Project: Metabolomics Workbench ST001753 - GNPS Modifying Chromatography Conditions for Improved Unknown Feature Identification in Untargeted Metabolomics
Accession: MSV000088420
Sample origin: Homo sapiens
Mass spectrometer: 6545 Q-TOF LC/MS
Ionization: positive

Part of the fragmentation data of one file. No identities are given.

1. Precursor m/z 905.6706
[46.0652, 78]
[186.1057, 53]
[226.9507, 65]
[405.1663, 43]
[491.2031, 24]
[588.4699, 35]
[596.4747, 46]
[609.2538, 31]
[654.6014, 36]
[778.6068, 91]
[837.6795, 1000]
[838.6811, 261]
[871.0759, 46]
[889.3787, 20]
[905.6804, 251]

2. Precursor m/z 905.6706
[46.0652, 109]
[86.0952, 39]
[269.2125, 34]
[286.9849, 38]
[294.9353, 48]
[407.2278, 43]
[474.3189, 57]
[654.6193, 42]
[687.6276, 35]
[767.4340, 54]
[778.6143, 81]
[779.6050, 41]
[837.5742, 42]
[837.6829, 1000]
[838.6251, 57]
[838.6791, 240]
[850.8929, 36]
[905.6774, 328]

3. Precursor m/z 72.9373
[41.0387, 184]
[42.0337, 129]
[43.0174, 112]
[44.0499, 343]
[45.0340, 365]
[45.3164, 40]
[55.8477, 23]
[55.9352, 700]
[57.0559, 45]
[72.9372, 1000]

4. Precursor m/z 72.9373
[41.0389, 360]
[44.0505, 497]
[44.9793, 162]
[45.0340, 904]
[45.0527, 288]
[55.9346, 872]
[55.9598, 27]
[56.0484, 233]
[56.1655, 25]
[56.2738, 73]
[56.3638, 59]
[72.9362, 1000]

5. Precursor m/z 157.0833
[41.0387, 586]
[41.0661, 21]
[51.9401, 64]
[52.9478, 1000]
[83.9278, 273]
[84.9367, 249]
[87.0041, 53]
[92.9675, 99]
[94.9413, 84]
[96.9376, 786]
[97.1130, 30]
[111.9614, 78]
[124.9550, 54]
[139.1393, 70]

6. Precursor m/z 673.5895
[74.0968, 60]
[81.0670, 19]
[86.0950, 33]
[109.0997, 6]
[255.1924, 7]
[305.2463, 122]
[306.2496, 47]
[318.1699, 6]
[319.8276, 5]
[320.2576, 40]
[389.2929, 8]
[442.2992, 13]
[537.7209, 43]
[561.2545, 24]
[610.6548, 6]
[642.2909, 25]
[673.5883, 1000]

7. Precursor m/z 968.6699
[46.0640, 23]
[86.0952, 58]
[158.9615, 46]
[245.2238, 26]
[629.7289, 26]
[782.3463, 21]
[841.6059, 70]
[842.6146, 25]
[843.7197, 28]
[891.1058, 70]
[900.6797, 1000]
[901.2806, 22]
[901.6816, 244]
[902.7957, 22]
[933.4224, 20]
[968.6671, 401]

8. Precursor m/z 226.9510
[46.9886, 49]
[57.0325, 74]
[90.9773, 1000]
[137.0064, 29]
[167.0195, 229]
[197.0258, 118]

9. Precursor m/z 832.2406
[73.0466, 45]
[147.0653, 55]
[207.0333, 27]
[221.0822, 184]
[266.9947, 32]
[281.0480, 305]
[295.1021, 41]
[341.0141, 32]
[355.0683, 1000]
[356.0689, 113]
[369.1230, 24]
[415.0389, 28]
[429.0869, 196]
[430.0826, 24]
[503.1062, 123]
[577.1207, 65]
[584.8137, 26]
[832.2411, 634]

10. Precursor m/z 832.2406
[73.0469, 118]
[147.0657, 74]
[221.0829, 210]
[281.0503, 299]
[282.0479, 31]
[295.1014, 67]
[355.0684, 1000]
[356.0676, 116]
[369.1226, 35]
[415.0392, 53]
[429.0852, 235]
[489.0552, 35]
[503.1059, 224]
[504.1096, 61]
[519.9803, 27]
[577.1237, 84]
[578.1281, 39]
[832.2383, 714]

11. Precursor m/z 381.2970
[64.9759, 68]
[67.0142, 44]
[83.0815, 83]
[90.9734, 211]
[173.1266, 106]
[184.8869, 89]
[186.0235, 66]
[206.9589, 126]
[235.1493, 116]
[245.1055, 69]
[281.1299, 73]
[305.2284, 89]
[309.2708, 226]
[313.1896, 193]
[322.0479, 46]
[347.2017, 107]
[349.3122, 100]
[381.2949, 1000]

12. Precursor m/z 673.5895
[84.0871, 28]
[111.1178, 10]
[205.0950, 14]
[259.0142, 43]
[305.2422, 78]
[305.7146, 6]
[517.8640, 11]
[538.8419, 25]
[599.0233, 10]
[609.3147, 16]
[633.8397, 21]
[646.8428, 8]
[656.5345, 12]
[670.1207, 12]
[673.5859, 1000]

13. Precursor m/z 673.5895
[62.9830, 13]
[85.1013, 13]
[157.0811, 14]
[219.2055, 21]
[283.2159, 14]
[305.2444, 125]
[307.0249, 11]
[312.7726, 7]
[355.2888, 15]
[369.3498, 56]
[391.7752, 13]
[401.8715, 8]
[402.8649, 15]
[459.2874, 24]
[585.3032, 19]
[645.5199, 25]
[670.0812, 7]
[673.5849, 1000]

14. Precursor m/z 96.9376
[41.0377, 424]
[57.0335, 505]
[64.9793, 624]
[65.0365, 352]
[68.9823, 851]
[69.0466, 1000]
[71.0123, 638]

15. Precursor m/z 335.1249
[75.0417, 178]
[86.0609, 167]
[149.0188, 111]
[183.0197, 300]
[228.9791, 385]
[259.9865, 53]
[271.3278, 27]
[279.0580, 51]
[288.1200, 167]
[290.9554, 456]
[290.9948, 43]
[303.0425, 353]
[303.1320, 144]
[335.1230, 1000]

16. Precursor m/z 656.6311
[64.9767, 27]
[74.0956, 11]
[83.0841, 27]
[119.9569, 22]
[145.0818, 24]
[158.9603, 12]
[252.0964, 13]
[265.1430, 19]
[306.8925, 44]
[355.2767, 34]
[383.3114, 139]
[521.1575, 22]
[551.5056, 16]
[578.7911, 12]
[588.8110, 28]
[588.9320, 15]
[640.3113, 16]
[656.6290, 1000]

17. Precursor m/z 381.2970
[62.9778, 79]
[67.0526, 260]
[73.0369, 25]
[90.9758, 393]
[112.9847, 35]
[121.0501, 129]
[173.0895, 150]
[176.9178, 146]
[194.2381, 68]
[232.2079, 32]
[275.0986, 95]
[285.0541, 39]
[293.1176, 152]
[325.2485, 83]
[349.2017, 144]
[349.2391, 60]
[350.1235, 37]
[381.2993, 1000]

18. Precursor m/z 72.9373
[41.0395, 41]
[43.0175, 28]
[44.0492, 265]
[45.0344, 311]
[45.0541, 159]
[45.1387, 33]
[55.9338, 197]
[55.9574, 7]
[57.0588, 283]
[57.0881, 12]
[72.9372, 1000]

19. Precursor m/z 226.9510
[46.9864, 83]
[72.9367, 46]
[75.0638, 74]
[90.9765, 1000]
[120.8691, 35]
[138.0090, 102]
[167.0174, 147]
[184.8466, 38]
[197.0293, 58]

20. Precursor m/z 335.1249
[64.9751, 114]
[99.0797, 53]
[124.1186, 258]
[124.1513, 30]
[143.0798, 110]
[194.8802, 161]
[194.9366, 8]
[207.1343, 135]
[258.9902, 148]
[267.0197, 142]
[267.0609, 9]
[276.3284, 14]
[277.0703, 22]
[279.0628, 297]
[279.1566, 8]
[289.0674, 42]
[335.1228, 1000]

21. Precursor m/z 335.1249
[64.9780, 349]
[65.0093, 16]
[88.9769, 106]
[91.0531, 224]
[99.0790, 277]
[99.1024, 38]
[128.0914, 136]
[175.0022, 123]
[251.0431, 47]
[259.9821, 193]
[289.1005, 326]
[303.0035, 72]
[335.1258, 1000]

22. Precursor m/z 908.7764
[90.9772, 22]
[158.9621, 16]
[197.1319, 9]
[226.9446, 10]
[283.0143, 12]
[284.8809, 8]
[362.9270, 13]
[547.4695, 14]
[609.7056, 20]
[610.7811, 8]
[617.4459, 13]
[627.5227, 11]
[649.5116, 21]
[831.6849, 11]
[873.7147, 21]
[891.7103, 9]
[905.6446, 8]
[908.7736, 1000]

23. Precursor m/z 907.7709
[95.0836, 6]
[216.9248, 6]
[226.9475, 10]
[263.2317, 5]
[273.1817, 6]
[286.9810, 6]
[330.9080, 7]
[355.0619, 8]
[414.8686, 14]
[473.2578, 6]
[547.3474, 7]
[591.4866, 6]
[603.5181, 8]
[625.5157, 17]
[649.5142, 7]
[833.2159, 13]
[863.5724, 7]
[907.7690, 1000]

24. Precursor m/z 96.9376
[55.9447, 408]
[68.9827, 1000]
[69.0162, 49]
[82.0395, 294]

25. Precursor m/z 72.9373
[41.0389, 201]
[41.0645, 11]
[43.0189, 180]
[43.0542, 187]
[45.0341, 435]
[45.0576, 17]
[45.1340, 27]
[45.3437, 37]
[55.0540, 52]
[55.9345, 474]
[58.0420, 54]
[72.9370, 1000]

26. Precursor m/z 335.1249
[62.9805, 118]
[64.9752, 101]
[91.0551, 339]
[201.0997, 498]
[226.1036, 113]
[227.9096, 214]
[247.1695, 389]
[252.0557, 264]
[277.1349, 375]
[280.0649, 59]
[303.1422, 338]
[335.1240, 1000]

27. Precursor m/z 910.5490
[64.9755, 23]
[124.1175, 21]
[176.1498, 37]
[200.9492, 15]
[267.2701, 23]
[283.0164, 185]
[284.0215, 63]
[331.2430, 16]
[353.1259, 25]
[398.8913, 17]
[472.9059, 39]
[492.1401, 20]
[630.5358, 16]
[650.5116, 83]
[730.4780, 24]
[875.6872, 34]
[888.5590, 18]
[910.5483, 1000]

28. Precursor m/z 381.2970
[64.9767, 798]
[89.0598, 484]
[100.0976, 644]
[159.1115, 589]
[173.0986, 185]
[177.1624, 438]
[234.9181, 195]
[287.8103, 112]
[297.2439, 93]
[305.1681, 463]
[307.0926, 581]
[309.1422, 597]
[333.0497, 246]
[337.2383, 579]
[338.3806, 144]
[350.2380, 1000]
[351.0678, 302]
[351.7641, 205]

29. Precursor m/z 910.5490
[57.0664, 19]
[93.0686, 40]
[200.9523, 19]
[265.0002, 18]
[282.9294, 21]
[283.0189, 177]
[284.0202, 65]
[366.8824, 31]
[628.5388, 30]
[650.5126, 88]
[651.5353, 80]
[669.5349, 21]
[706.7627, 36]
[710.6939, 34]
[841.9502, 19]
[884.0487, 23]
[901.1208, 37]
[910.5475, 1000]

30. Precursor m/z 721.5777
[347.2828, 7]
[397.2732, 313]
[398.2767, 21]
[721.5762, 1000]

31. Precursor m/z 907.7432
[107.0872, 430]
[125.0914, 272]
[226.9513, 487]
[286.9940, 395]
[333.2002, 604]
[362.9193, 859]
[431.1232, 356]
[518.8974, 385]
[545.4734, 304]
[560.6227, 421]
[597.4749, 453]
[603.5332, 344]
[625.5151, 1000]
[629.5506, 426]
[649.5140, 355]
[839.7917, 300]
[873.4669, 393]
[874.1748, 318]

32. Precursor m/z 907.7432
[69.0697, 1000]
[158.9644, 338]
[226.9509, 386]
[277.2186, 758]
[286.9910, 255]
[441.2858, 357]
[454.7474, 225]
[575.4809, 227]
[618.5472, 259]
[625.5193, 387]
[627.4557, 393]
[630.5494, 408]
[636.8230, 379]
[738.5760, 371]
[759.1567, 286]
[843.7075, 250]
[851.1025, 233]
[890.6858, 536]

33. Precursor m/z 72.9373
[41.3419, 17]
[42.0352, 178]
[43.0177, 204]
[44.0130, 163]
[44.0499, 402]
[45.0347, 365]
[45.5226, 27]
[46.0643, 89]
[55.0533, 121]
[55.9345, 805]
[56.0250, 76]
[56.0491, 143]
[72.9366, 1000]

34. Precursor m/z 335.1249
[95.0817, 198]
[107.0080, 266]
[169.9982, 108]
[183.0433, 175]
[228.9026, 106]
[238.9218, 328]
[247.1314, 307]
[253.1379, 291]
[260.7721, 283]
[267.0947, 185]
[267.1669, 580]
[267.2308, 41]
[277.0657, 325]
[335.1256, 1000]

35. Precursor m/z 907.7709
[67.0515, 11]
[147.8118, 15]
[226.9502, 16]
[274.1507, 10]
[286.9868, 29]
[494.3907, 20]
[508.3636, 20]
[567.8865, 12]
[625.5092, 11]
[629.5323, 20]
[630.5389, 11]
[631.7024, 10]
[635.1137, 16]
[771.7608, 16]
[780.4261, 36]
[805.3979, 9]
[854.7302, 9]
[907.7663, 1000]

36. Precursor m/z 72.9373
[42.0331, 113]
[43.0175, 190]
[43.0419, 409]
[43.0534, 240]
[43.2567, 29]
[44.0490, 270]
[44.1929, 44]
[45.0332, 447]
[45.0544, 29]
[45.1572, 25]
[55.2156, 32]
[55.9346, 1000]
[55.9675, 23]
[57.0577, 174]
[70.0667, 224]
[72.9368, 661]

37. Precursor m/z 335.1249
[88.9795, 181]
[106.9637, 52]
[140.9137, 65]
[142.9125, 23]
[149.0235, 97]
[189.1252, 113]
[213.0189, 24]
[237.1046, 139]
[335.1243, 1000]

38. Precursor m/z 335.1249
[57.0685, 24]
[90.9763, 268]
[91.0525, 97]
[148.9557, 97]
[163.0523, 224]
[163.9147, 307]
[211.9553, 48]
[221.0476, 164]
[264.3055, 88]
[275.0638, 116]
[289.0037, 24]
[303.1060, 90]
[303.1306, 172]
[322.7786, 322]
[335.1206, 1000]

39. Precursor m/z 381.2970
[73.0400, 302]
[73.0755, 15]
[90.9752, 232]
[147.0776, 216]
[163.0437, 294]
[170.9870, 47]
[176.9236, 250]
[292.9952, 114]
[304.1356, 36]
[313.1354, 316]
[313.1593, 154]
[331.1152, 50]
[335.1771, 77]
[349.2632, 203]
[350.2156, 158]
[381.2959, 1000]

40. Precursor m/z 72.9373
[43.0176, 187]
[44.0501, 679]
[45.0337, 607]
[45.0526, 147]
[45.1753, 59]
[45.2019, 30]
[46.0663, 41]
[55.9342, 607]
[56.0488, 141]
[57.0553, 14]
[58.0407, 140]
[70.0643, 142]
[71.4053, 16]
[72.9370, 1000]

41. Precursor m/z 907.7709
[55.0537, 39]
[148.9512, 13]
[226.9463, 35]
[333.1984, 19]
[618.0584, 10]
[625.5266, 22]
[630.5441, 24]
[636.8141, 15]
[700.8132, 9]
[703.8749, 11]
[704.0688, 44]
[771.8536, 18]
[796.7729, 26]
[839.5677, 14]
[851.4666, 22]
[862.6904, 17]
[905.2704, 18]
[907.7705, 1000]

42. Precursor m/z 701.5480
[95.0846, 9]
[333.2014, 112]
[333.3903, 5]
[351.8430, 10]
[430.9004, 13]
[441.2994, 6]
[585.6265, 20]
[619.6860, 9]
[619.9564, 20]
[659.2720, 9]
[660.2840, 28]
[661.2922, 12]
[667.0743, 7]
[684.8385, 10]
[690.7669, 11]
[701.5464, 1000]

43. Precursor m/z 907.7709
[44.0574, 27]
[74.0971, 49]
[121.0988, 27]
[158.9648, 17]
[226.9492, 23]
[281.0495, 20]
[286.9855, 25]
[333.1950, 19]
[356.0780, 21]
[613.5082, 44]
[625.5007, 28]
[630.5577, 58]
[820.6852, 26]
[827.3905, 21]
[837.6974, 15]
[853.1123, 24]
[904.3134, 42]
[907.7692, 1000]

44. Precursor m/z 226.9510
[57.0686, 64]
[69.0695, 189]
[90.9767, 1000]
[105.9861, 66]
[137.0065, 20]
[167.0181, 167]
[185.9714, 24]
[197.0271, 115]

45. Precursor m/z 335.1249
[149.0219, 279]
[149.0698, 8]
[168.8608, 71]
[226.8967, 24]
[259.1709, 294]
[259.2263, 19]
[317.2125, 198]
[335.1280, 1000]

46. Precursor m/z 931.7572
[46.0649, 51]
[286.9807, 16]
[336.9295, 11]
[352.8930, 8]
[353.2217, 47]
[382.2259, 21]
[409.9157, 24]
[490.8566, 11]
[506.8293, 12]
[533.4232, 14]
[647.4754, 38]
[683.3933, 24]
[685.5349, 7]
[727.9183, 9]
[862.7925, 9]
[897.7542, 13]
[899.6883, 9]
[931.7525, 1000]

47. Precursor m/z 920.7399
[111.1159, 13]
[226.9550, 9]
[283.2198, 6]
[516.8696, 13]
[527.3952, 7]
[548.7986, 5]
[750.8456, 10]
[840.9965, 7]
[853.7285, 11]
[920.7392, 1000]

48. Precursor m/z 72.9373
[43.0169, 391]
[43.0372, 22]
[43.0532, 91]
[43.1012, 42]
[44.0502, 239]
[45.0335, 1000]
[53.9382, 123]
[55.9344, 714]
[72.9361, 633]

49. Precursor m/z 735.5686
[67.0518, 7]
[74.0965, 27]
[100.1103, 10]
[126.9479, 14]
[263.2323, 13]
[341.6696, 6]
[365.1627, 6]
[365.2245, 6]
[367.1123, 7]
[367.2240, 105]
[394.8958, 6]
[491.4105, 8]
[544.1912, 8]
[545.3927, 5]
[625.7281, 12]
[653.6092, 11]
[724.5858, 5]
[735.5663, 1000]

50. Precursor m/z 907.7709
[71.0857, 16]
[158.9607, 13]
[180.1055, 30]
[184.0706, 11]
[226.9459, 16]
[261.2224, 13]
[286.9896, 14]
[566.8954, 11]
[603.5245, 11]
[628.5355, 17]
[630.5481, 22]
[643.8683, 10]
[827.7672, 15]
[839.6807, 29]
[840.7820, 10]
[876.6893, 13]
[898.3725, 21]
[907.7717, 1000]

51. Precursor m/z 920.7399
[64.9765, 11]
[69.0705, 8]
[165.0285, 13]
[518.9520, 5]
[598.4749, 10]
[631.5172, 7]
[636.9428, 8]
[638.4763, 12]
[640.4793, 9]
[657.9719, 6]
[699.8076, 13]
[784.7759, 6]
[851.5362, 11]
[876.6882, 8]
[892.7609, 9]
[920.7366, 1000]

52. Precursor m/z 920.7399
[90.9751, 15]
[158.9616, 20]
[226.9494, 11]
[336.9230, 6]
[344.2204, 12]
[532.3245, 7]
[571.6719, 8]
[586.4321, 11]
[607.4996, 7]
[629.5457, 14]
[638.4724, 10]
[639.2481, 13]
[734.3730, 5]
[844.9576, 11]
[876.1121, 7]
[889.7697, 10]
[920.7347, 1000]

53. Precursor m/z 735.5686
[46.0651, 162]
[65.0264, 11]
[100.1093, 15]
[123.1139, 13]
[218.9223, 7]
[309.9309, 6]
[349.2140, 13]
[367.2231, 91]
[368.2226, 5]
[369.3484, 7]
[370.3539, 44]
[437.3571, 12]
[439.3753, 9]
[463.3774, 13]
[486.1979, 8]
[605.5441, 7]
[623.8358, 10]
[735.5662, 1000]

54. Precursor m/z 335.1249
[90.9765, 202]
[91.0542, 72]
[128.0607, 138]
[173.0454, 231]
[177.1135, 282]
[184.8867, 99]
[197.9016, 310]
[205.8882, 54]
[219.1336, 112]
[228.9023, 76]
[228.9777, 158]
[257.9960, 211]
[271.0987, 79]
[289.0078, 102]
[289.1352, 118]
[303.1384, 59]
[304.8059, 102]
[335.1212, 1000]

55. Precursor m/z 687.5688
[87.0411, 7]
[101.1135, 15]
[158.9604, 16]
[301.2107, 14]
[312.0219, 9]
[319.2242, 109]
[320.2279, 22]
[328.9789, 6]
[369.3490, 10]
[423.2724, 8]
[432.0813, 9]
[481.2803, 8]
[605.7676, 8]
[687.5670, 1000]

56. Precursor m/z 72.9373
[41.0388, 35]
[42.0346, 464]
[42.3950, 64]
[42.4579, 44]
[43.0170, 59]
[44.0504, 1000]
[45.0343, 566]
[45.0472, 294]
[45.0684, 31]
[45.1460, 20]
[55.9346, 826]
[56.9637, 81]
[57.0575, 88]
[72.9365, 557]

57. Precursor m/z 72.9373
[41.0389, 259]
[43.0185, 283]
[43.0424, 109]
[43.0532, 268]
[43.3553, 28]
[44.0135, 159]
[44.0499, 1000]
[44.0744, 25]
[44.9965, 106]
[45.0339, 870]
[55.9343, 496]
[56.0494, 257]
[57.0335, 138]
[72.9369, 466]

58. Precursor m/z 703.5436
[117.0919, 25]
[123.0788, 12]
[158.9572, 18]
[184.0748, 11]
[226.9462, 46]
[253.1664, 8]
[334.2162, 7]
[335.2144, 8]
[362.9267, 34]
[401.2226, 26]
[430.9125, 40]
[465.3408, 12]
[501.7671, 13]
[521.8284, 30]
[567.8227, 12]
[671.3843, 15]
[694.1772, 7]
[703.5450, 1000]

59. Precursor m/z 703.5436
[184.0690, 23]
[220.9386, 18]
[227.9514, 13]
[294.9456, 9]
[335.1776, 31]
[362.9212, 11]
[363.9292, 16]
[386.3645, 31]
[413.2553, 11]
[431.8921, 19]
[473.2663, 17]
[498.8941, 20]
[566.9600, 8]
[635.0069, 8]
[639.9504, 13]
[671.2285, 11]
[701.4662, 17]
[703.5458, 1000]

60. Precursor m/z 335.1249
[107.0846, 57]
[184.8843, 60]
[215.1262, 23]
[228.9072, 204]
[235.0346, 287]
[235.0996, 17]
[258.9906, 65]
[279.0644, 132]
[303.1361, 32]
[317.1661, 28]
[335.1268, 1000]

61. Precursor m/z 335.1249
[95.0858, 104]
[149.0201, 110]
[184.8869, 60]
[186.9103, 22]
[199.0307, 65]
[250.1257, 154]
[258.9897, 180]
[285.2506, 225]
[288.9976, 41]
[303.1410, 109]
[303.1856, 377]
[303.2324, 252]
[317.2774, 53]
[335.1239, 1000]

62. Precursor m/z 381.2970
[64.9744, 85]
[90.9756, 41]
[101.0580, 249]
[161.1287, 86]
[169.1184, 176]
[270.2058, 55]
[305.1675, 502]
[349.2256, 112]
[363.2076, 232]
[363.3063, 412]
[363.3708, 32]
[381.3012, 1000]

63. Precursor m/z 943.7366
[46.0661, 22]
[69.0697, 54]
[226.9442, 23]
[390.9417, 7]
[397.7842, 18]
[403.2785, 33]
[408.9966, 18]
[661.4341, 13]
[661.4813, 29]
[662.4605, 15]
[673.6007, 24]
[700.7437, 7]
[728.7982, 16]
[784.4048, 33]
[864.4642, 8]
[906.5454, 48]
[928.3132, 18]
[943.7336, 1000]

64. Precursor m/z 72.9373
[41.0378, 33]
[43.0178, 177]
[44.0500, 177]
[45.0334, 527]
[45.0570, 14]
[55.9352, 651]
[56.0491, 51]
[72.9367, 1000]

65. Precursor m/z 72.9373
[43.0172, 67]
[44.0500, 946]
[45.0329, 350]
[55.9353, 873]
[55.9700, 23]
[72.9368, 1000]

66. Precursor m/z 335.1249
[43.0191, 65]
[90.9752, 356]
[91.0189, 16]
[115.0042, 71]
[198.9765, 121]
[228.0066, 20]
[256.8734, 92]
[279.0629, 26]
[303.1601, 16]
[335.1228, 1000]

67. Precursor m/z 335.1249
[64.9768, 114]
[88.9804, 13]
[90.9738, 151]
[99.9846, 23]
[143.0853, 60]
[148.9892, 36]
[151.0982, 96]
[174.9560, 178]
[175.0029, 6]
[202.8122, 66]
[217.1307, 67]
[269.2184, 56]
[283.2376, 130]
[303.1433, 76]
[305.2469, 46]
[317.2542, 91]
[335.1261, 1000]

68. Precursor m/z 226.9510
[56.0493, 105]
[57.0716, 90]
[90.9766, 1000]
[106.9969, 40]
[137.0030, 63]
[167.0179, 212]

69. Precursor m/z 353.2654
[61.0394, 343]
[72.0801, 630]
[73.0380, 439]
[80.9474, 528]
[90.9771, 1000]
[106.9670, 107]
[195.8811, 311]
[201.0320, 119]
[206.0783, 116]
[241.1060, 357]
[263.8981, 150]
[264.1941, 276]
[274.0030, 464]
[293.2125, 163]
[305.1729, 141]
[308.2632, 611]
[312.1692, 119]
[353.2635, 568]

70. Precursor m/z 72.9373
[41.0387, 274]
[42.0345, 258]
[42.0598, 20]
[42.1252, 29]
[43.0182, 112]
[43.0420, 60]
[44.0498, 1000]
[45.0333, 231]
[45.9247, 22]
[55.9341, 500]
[57.0557, 155]
[57.0714, 23]
[72.9375, 548]

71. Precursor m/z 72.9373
[41.0388, 351]
[43.0010, 36]
[43.0171, 117]
[44.0497, 296]
[45.0339, 802]
[45.0639, 21]
[55.0555, 129]
[55.9345, 1000]
[56.0491, 172]
[57.9333, 53]
[58.0232, 42]
[72.9369, 833]

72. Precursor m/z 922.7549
[75.0829, 17]
[81.9848, 14]
[150.1889, 7]
[226.9508, 15]
[640.4962, 10]
[677.9722, 12]
[718.8499, 10]
[860.1172, 6]
[869.7799, 6]
[922.7519, 1000]

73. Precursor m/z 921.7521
[639.4913, 17]
[921.7485, 1000]

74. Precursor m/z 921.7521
[74.0703, 10]
[226.9510, 9]
[625.0231, 10]
[639.4941, 14]
[921.7499, 1000]
